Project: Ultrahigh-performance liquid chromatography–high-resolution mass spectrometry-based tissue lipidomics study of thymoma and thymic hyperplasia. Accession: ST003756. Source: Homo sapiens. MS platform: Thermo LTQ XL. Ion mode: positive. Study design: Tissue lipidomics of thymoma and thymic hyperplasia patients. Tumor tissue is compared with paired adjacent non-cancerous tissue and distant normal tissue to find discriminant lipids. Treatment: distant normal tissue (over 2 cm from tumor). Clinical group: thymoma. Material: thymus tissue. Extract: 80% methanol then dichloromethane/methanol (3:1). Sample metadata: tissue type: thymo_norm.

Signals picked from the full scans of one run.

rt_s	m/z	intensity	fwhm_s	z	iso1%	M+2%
103	500.466	4.3e4	6	1	17	-
103	478.408	4.0e3	5	-	-	-
103	221.060	3.8e3	35	-	-	-
103	450.377	3.4e3	7	-	-	-
103	442.343	3.3e3	6	-	-	-
103	850.577	3.0e3	16	-	-	-
103	470.360	2.9e3	6	-	-	-
104	615.453	2.7e4	7	2	56	-
104	790.556	6.2e3	12	1	45	-
104	171.991	4.8e3	39	-	-	-
104	441.334	4.2e3	6	-	-	-
105	125.986	2.2e4	47	-	-	-
105	447.325	1.6e4	6	1	16	-
105	387.267	7.2e3	7	-	-	-
105	461.189	5.6e3	8	-	-	-
105	517.426	3.0e3	59	-	-	-
105	521.246	2.6e3	7	-	-	-
105	160.133	2.6e3	79	-	-	-
106	567.581	3.5e4	5	1	20	-
106	524.450	5.1e3	7	-	-	-
106	1168.846	3.8e3	8	1	73	-
106	198.736	3.2e3	20	-	-	-
107	593.440	2.9e4	7	2	43	-
107	301.321	5.7e3	7	-	-	-
107	329.352	3.6e3	8	-	-	-
107	612.474	2.7e3	6	-	-	-
107	549.405	2.7e3	6	-	-	-
108	327.336	3.0e4	7	1	13	-
108	308.279	2.8e3	10	-	-	-
108	276.268	2.5e3	7	-	-	-
110	355.367	2.5e4	8	1	11	-
110	1124.821	5.4e3	7	1	58	-
110	473.339	5.0e3	8	-	-	-
110	550.445	4.3e3	8	-	-	-
110	486.334	4.0e3	8	-	-	-
110	394.262	2.8e3	7	-	-	-
110	556.169	2.5e3	5	-	-	-
110	487.204	2.4e3	8	-	-	-
111	522.203	5.6e4	8	1	14	10
111	571.427	1.9e4	9	2	55	-
111	550.233	1.2e4	7	1	35	18
111	523.202	9.0e3	9	-	-	-
111	480.423	3.7e3	8	-	-	-
111	413.282	3.4e3	8	-	-	-
112	272.222	6.9e3	9	-	-	-
113	549.414	2.5e4	6	2	41	-
113	198.733	2.7e3	30	-	-	-
114	459.414	2.8e4	8	1	20	-
115	1080.795	5.8e3	10	1	69	-
115	590.512	3.4e3	7	-	-	-
116	671.643	6.0e4	6	1	36	5
116	645.627	4.3e4	7	1	29	6
116	527.400	1.4e4	8	2	53	-
116	536.368	2.9e3	19	-	-	-
118	353.352	3.5e4	7	1	15	-
118	416.372	1.0e4	10	-	-	-
118	1036.769	9.2e3	8	1	62	-
118	490.423	3.7e3	11	-	-	-
119	388.341	4.2e3	13	-	-	-
119	371.314	4.0e3	8	-	-	-
119	124.039	2.5e3	50	-	-	-
120	489.335	4.2e4	9	1	16	-
120	747.589	1.9e4	6	1	37	-
120	505.388	1.5e4	8	2	47	-
120	801.573	5.9e3	7	1	48	-
120	341.304	3.8e3	6	-	-	-
120	358.307	3.7e3	6	-	-	-
120	746.592	3.3e3	7	-	-	-
120	739.602	2.8e3	5	-	-	-
120	890.591	2.4e3	8	-	-	-
121	742.634	3.6e4	9	1	38	9
121	376.341	3.0e4	9	1	15	-
121	443.266	2.2e4	9	1	17	-
121	769.669	2.1e4	10	-	-	-
121	563.257	1.3e4	10	1	22	-
121	992.742	1.3e4	9	1	56	11
121	763.562	1.1e4	7	1	38	-
121	475.282	6.7e3	11	-	-	-
121	857.548	6.7e3	8	1	44	-
121	381.296	6.1e3	6	-	-	-
121	196.857	5.4e3	16	-	-	-
121	809.566	4.4e3	8	-	-	-
121	605.303	4.0e3	14	-	-	-
121	359.314	3.8e3	9	-	-	-
121	488.392	3.6e3	28	-	-	-
121	903.552	3.5e3	7	-	-	-
121	825.530	3.3e3	7	-	-	-
121	1169.851	3.0e3	6	-	-	-
121	871.536	2.7e3	7	-	-	-
121	511.253	2.6e3	7	-	-	-
121	502.314	2.6e3	24	-	-	-
121	385.349	2.4e3	13	-	-	-
122	879.528	3.2e3	11	-	-	-
122	697.235	2.4e3	9	-	-	-
123	497.264	5.3e3	11	-	-	-
123	404.372	2.9e3	10	-	-	-
124	948.716	1.5e4	8	1	50	24
124	483.375	9.4e3	9	2	71	-
124	788.675	4.2e3	11	1	54	-
124	632.452	3.5e3	9	-	-	-
124	682.360	2.8e3	28	-	-	-
124	161.071	2.6e3	72	-	-	-
124	585.238	2.5e3	11	-	-	-
125	504.404	4.5e3	13	-	-	-
125	151.061	3.3e3	45	-	-	-
125	142.026	2.5e3	34	-	-	-
127	151.096	6.8e3	56	-	-	-
127	506.418	3.1e3	10	-	-	-
127	212.212	3.0e3	92	-	-	-
129	904.690	1.5e4	9	1	45	14
129	461.361	4.1e3	7	-	-	-
129	960.652	2.5e3	7	1	76	-
130	478.176	4.8e3	7	-	-	-
131	196.154	5.7e3	41	-	-	-
134	860.664	1.8e4	8	1	41	-
135	324.216	2.3e4	44	-	-	-
136	934.638	2.5e4	9	1	49	17
136	491.454	4.3e3	12	-	-	-
136	596.570	4.0e3	11	-	-	-
136	259.965	3.7e3	39	-	-	-
136	106.965	3.6e3	5	-	-	-
136	128.070	2.8e3	86	-	-	-
137	117.138	2.7e4	53	-	-	-
137	290.283	2.8e3	7	-	-	-
138	184.180	3.8e4	53	-	-	-
138	116.143	3.0e4	53	-	-	-
138	816.638	1.7e4	8	1	34	-
138	521.116	6.6e3	8	1	37	-
138	144.138	4.7e3	47	-	-	-
140	141.138	2.8e4	89	-	-	-
140	194.117	4.4e3	33	-	-	-
141	168.123	8.3e3	89	-	-	-
142	660.422	5.5e3	12	1	49	-
142	534.368	5.3e3	7	-	-	-
142	504.357	4.8e3	7	-	-	-
142	470.455	2.6e3	11	-	-	-
143	772.612	1.5e4	8	1	38	-
143	550.142	7.4e3	8	1	37	24
143	578.173	3.9e3	8	1	37	-
143	632.391	3.5e3	11	-	-	-
143	325.219	3.0e3	44	-	-	-
144	139.122	4.4e4	91	-	-	-
144	144.101	9.3e3	57	-	-	-
144	132.138	7.7e3	48	-	-	-
144	356.939	3.8e3	41	-	-	-
145	730.243	5.0e4	8	1	46	24
145	196.855	5.2e3	24	-	-	-
145	166.086	2.4e3	22	-	-	-
147	378.999	4.2e3	41	-	-	-
148	238.094	6.8e3	92	-	-	-
148	184.073	4.3e3	83	-	-	-
149	265.008	1.2e4	51	-	-	-
149	210.196	7.9e3	46	-	-	-
149	196.858	4.8e3	15	-	-	-
149	662.584	3.5e3	11	-	-	-
150	728.586	1.4e4	8	1	49	-
150	156.149	1.1e4	45	-	-	-
150	265.195	2.7e3	89	-	-	-
151	104.070	1.9e4	359	-	-	-
151	410.373	5.0e3	8	-	-	-
153	455.430	7.2e3	8	-	-	-
153	139.050	4.2e3	33	-	-	-
153	125.070	4.0e3	58	-	-	-
153	185.184	2.5e3	36	-	-	-
154	157.133	1.9e4	46	-	-	-
154	141.113	1.2e4	39	-	-	-
154	181.101	2.5e3	32	-	-	-
155	684.559	1.5e4	8	1	32	-
155	307.054	3.3e3	72	-	-	-
156	150.112	5.6e3	27	-	-	-
157	420.358	3.1e3	9	-	-	-
157	464.371	2.9e3	38	-	-	-
159	250.956	6.3e4	88	1	2	-
159	410.317	3.4e4	8	1	19	-
159	100.111	2.1e4	91	-	-	-
159	223.148	6.8e3	88	-	-	-
159	445.365	4.6e3	13	-	-	-
159	111.055	3.5e3	25	-	-	-
159	144.981	2.8e3	81	-	-	-
160	528.497	4.1e4	11	1	26	-
160	267.982	1.9e4	49	-	-	-
160	384.934	9.3e3	45	-	-	-
160	112.075	4.9e3	65	-	-	-
160	221.060	3.6e3	49	-	-	-
160	487.037	2.6e3	45	-	-	-
161	185.164	1.7e4	89	-	-	-
161	283.299	4.4e3	11	-	-	-
161	149.128	2.7e3	47	-	-	-
162	429.404	3.9e4	33	1	14	-
162	790.557	2.8e4	17	1	38	12
162	640.533	1.5e4	9	1	24	-
162	240.268	1.1e4	8	-	-	-
162	544.454	5.3e3	48	-	-	-
162	172.152	2.4e3	89	-	-	-
163	159.149	1.4e4	48	-	-	-
163	240.180	7.1e3	46	-	-	-
163	103.122	4.7e3	46	-	-	-
163	241.252	4.3e3	8	-	-	-
163	294.981	3.7e3	43	-	-	-
163	218.060	3.4e3	24	-	-	-
163	119.089	2.6e3	87	-	-	-
164	143.154	2.0e4	47	-	-	-
164	516.424	1.2e4	11	1	29	-
164	131.117	5.9e3	48	-	-	-
164	398.986	2.8e3	14	-	-	-
166	774.561	9.8e3	12	1	46	-
166	109.075	5.3e3	57	-	-	-
166	518.913	2.4e3	40	-	-	-
167	816.572	4.3e3	10	1	54	-
168	596.507	1.0e4	8	1	46	-
168	488.392	3.4e3	25	-	-	-
168	130.122	2.5e3	31	-	-	-
173	772.545	6.0e3	14	-	-	-
173	752.630	3.3e3	8	-	-	-
173	624.537	2.7e3	11	-	-	-
174	675.716	2.1e4	9	-	-	-
174	338.325	1.2e4	10	-	-	-
174	312.325	6.3e3	11	-	-	-
174	466.306	6.1e3	11	-	-	-
174	338.372	4.9e3	10	-	-	-
174	338.317	4.7e3	9	-	-	-
174	338.367	4.5e3	13	-	-	-
174	338.300	3.7e3	5	-	-	-
174	116.030	2.4e3	6	-	-	-
175	1029.907	1.9e4	7	1	79	38
175	676.712	1.7e4	9	1	31	-
175	484.490	7.1e3	18	1	35	-
175	339.353	6.4e3	9	-	-	-
175	508.352	6.1e3	10	-	-	-
175	759.624	4.9e3	9	-	-	-
175	198.735	4.5e3	22	-	-	-
175	522.295	4.1e3	8	-	-	-
175	359.370	3.7e3	25	-	-	-
175	105.042	3.5e3	4	-	-	-
175	676.779	3.3e3	7	-	-	-
175	169.046	2.6e3	4	-	-	-
176	697.655	5.2e4	6	1	38	7
176	649.659	3.3e4	8	1	31	8
176	777.699	3.0e4	7	1	42	12
176	791.642	1.2e4	7	1	42	-
176	494.301	1.0e4	9	1	30	-
176	763.646	9.9e3	7	1	61	-
176	168.921	9.0e3	9	-	-	-
176	273.493	7.9e3	5	-	-	-
176	676.758	6.7e3	7	-	-	-
176	198.737	6.6e3	11	-	-	-
176	610.269	5.2e3	15	-	-	-
176	805.693	5.2e3	6	-	-	-
176	376.296	4.9e3	5	-	-	-
176	429.152	4.5e3	16	-	-	-
176	169.172	4.4e3	9	-	-	-
176	794.931	4.2e3	9	-	-	-
176	427.355	4.0e3	15	-	-	-
176	773.548	3.5e3	21	-	-	-
176	800.575	3.4e3	15	-	-	-
176	1001.913	2.4e3	5	-	-	-
177	514.366	3.3e4	16	1	22	-
177	897.626	9.2e3	7	1	42	-
177	198.730	6.1e3	6	-	-	-
177	454.309	5.5e3	15	-	-	-
177	675.928	3.5e3	7	-	-	-
177	798.561	3.2e3	15	-	-	-
177	617.972	3.2e3	9	-	-	-
177	722.266	3.2e3	18	-	-	-
177	675.431	2.9e3	7	3	193	-
177	339.326	2.7e3	7	-	-	-
177	1041.593	2.4e3	6	-	-	-
178	500.423	1.2e4	16	1	23	-
178	925.621	9.7e3	8	1	57	-
178	422.292	8.0e3	15	1	30	-
178	338.360	7.9e3	11	1	30	-
178	283.741	7.7e3	15	-	-	-
178	338.321	7.1e3	13	-	-	-
178	338.364	7.0e3	10	1	33	-
178	552.481	5.5e3	11	1	39	-
178	656.276	4.3e3	15	-	-	-
178	794.915	3.9e3	11	-	-	-
178	675.550	3.8e3	9	-	-	-
178	819.745	3.1e3	7	-	-	-
178	764.314	2.5e3	9	-	-	-
178	299.305	2.4e3	23	-	-	-
179	338.333	2.2e4	11	1	22	-
179	338.354	1.9e4	9	1	17	-
179	588.288	1.3e4	17	1	26	-
179	196.853	9.6e3	11	-	-	-
179	484.457	7.8e3	10	-	-	-
179	144.102	2.9e3	8	-	-	-
179	303.292	2.8e3	7	-	-	-
179	458.376	2.6e3	15	-	-	-
179	484.436	2.5e3	15	-	-	-
179	383.388	2.4e3	11	-	-	-
180	528.418	9.7e3	15	1	31	-
180	446.373	4.9e3	12	-	-	-
180	817.575	2.4e3	7	-	-	-
181	486.371	3.9e3	14	-	-	-
183	560.293	4.7e3	19	-	-	-
183	198.728	2.7e3	15	-	-	-
183	510.486	2.4e3	12	-	-	-
184	774.561	6.5e3	11	-	-	-
186	508.455	5.9e3	11	-	-	-
186	196.855	5.1e3	16	-	-	-
186	484.460	4.7e3	10	-	-	-
187	508.433	2.6e3	15	-	-	-
189	125.107	2.4e4	250	-	-	-
191	596.220	1.0e4	11	1	38	-
191	670.465	9.2e3	13	1	49	-
191	642.433	4.0e3	7	-	-	-
191	624.252	3.0e3	13	-	-	-
192	427.424	8.0e3	10	1	25	-
192	800.576	2.7e3	11	-	-	-
193	464.429	5.2e3	8	-	-	-
194	350.341	4.7e3	11	-	-	-
194	196.856	4.4e3	14	-	-	-
196	580.511	3.5e3	8	-	-	-
197	468.475	6.5e3	11	1	26	-
197	123.091	4.7e3	24	-	-	-
197	773.548	2.7e3	18	-	-	-
198	132.138	7.7e3	72	-	-	-
198	240.180	7.4e3	81	-	-	-
199	536.501	9.0e3	25	1	35	-
199	134.986	8.7e3	88	-	-	-
199	698.496	7.4e3	10	1	40	-
200	772.544	6.3e3	12	-	-	-
203	151.061	3.1e3	31	-	-	-
204	434.374	2.4e4	12	1	19	-
204	433.366	4.2e3	12	-	-	-
205	415.355	8.7e3	10	1	24	-
205	547.517	3.6e3	11	-	-	-
206	610.585	3.3e3	10	-	-	-
208	235.180	2.5e3	53	-	-	-
210	159.149	1.5e4	81	-	-	-
210	218.060	3.6e3	64	-	-	-
210	798.560	3.1e3	19	1	42	-
211	600.553	3.8e3	11	-	-	-
214	156.149	1.3e4	67	-	-	-
214	184.073	4.4e3	29	-	-	-
215	117.138	2.9e4	248	-	-	-
215	167.154	8.1e3	60	-	-	-
215	462.392	3.8e3	11	-	-	-
215	198.730	3.0e3	44	-	-	-
216	194.060	5.8e3	39	-	-	-
216	196.855	4.7e3	19	-	-	-
216	508.433	4.0e3	13	-	-	-
217	181.101	2.5e3	66	-	-	-
218	184.180	4.3e4	175	-	-	-
218	141.138	3.1e4	172	-	-	-
218	212.149	5.6e3	57	-	-	-
219	122.096	5.8e3	86	-	-	-
219	536.485	3.2e3	8	-	-	-
219	198.736	3.0e3	8	-	-	-
221	640.192	2.6e4	14	1	40	21
221	638.584	4.9e3	11	1	41	-
222	498.485	1.2e4	12	1	25	-
222	160.133	2.5e3	52	-	-	-
223	552.194	9.3e3	11	1	28	20
223	150.112	4.6e3	40	-	-	-
224	556.528	5.3e4	9	1	23	4
224	664.599	6.4e3	11	1	56	-
224	580.226	2.6e3	11	-	-	-
225	114.091	1.8e4	253	-	-	-
227	144.101	9.8e3	77	-	-	-
228	143.154	2.1e4	81	-	-	-
228	158.165	2.9e3	61	-	-	-
229	116.106	3.2e4	246	-	-	-
229	195.122	1.3e4	85	-	-	-
229	196.154	6.5e3	66	-	-	-
229	131.117	5.8e3	63	-	-	-
229	196.849	5.0e3	13	-	-	-
229	144.982	2.9e3	53	-	-	-
229	146.173	2.4e3	54	-	-	-
230	141.113	1.0e4	64	-	-	-
230	624.160	5.7e3	9	1	34	-
232	110.059	1.2e4	222	-	-	-
232	198.735	2.6e3	7	-	-	-
232	149.128	2.6e3	17	-	-	-
235	114.110	1.0e4	81	-	-	-
235	144.065	2.4e3	33	-	-	-
236	139.049	3.9e3	34	-	-	-
237	530.345	1.7e4	68	-	-	-
238	100.111	2.3e4	249	-	-	-
238	185.164	1.9e4	213	-	-	-
238	431.382	3.4e3	43	-	-	-
240	460.267	9.0e3	60	1	30	-
240	726.527	5.8e3	8	1	42	-
240	186.148	3.9e3	12	-	-	-
240	682.360	2.4e3	78	-	-	-
241	670.466	3.8e4	8	1	36	6
241	792.572	3.4e3	15	-	-	-
241	600.553	2.6e3	9	-	-	-
242	198.733	3.2e3	37	-	-	-
244	776.230	3.2e4	7	1	53	40
244	804.261	2.6e4	8	1	50	34
245	624.601	1.0e4	7	1	42	-
245	547.517	8.8e3	8	1	27	-
245	196.854	5.0e3	23	-	-	-
245	798.561	2.4e3	15	-	-	-
250	447.382	5.4e4	8	-	-	-
250	893.756	6.7e3	7	1	66	-
250	915.736	4.3e3	7	-	-	-
250	906.255	2.4e3	80	-	-	-
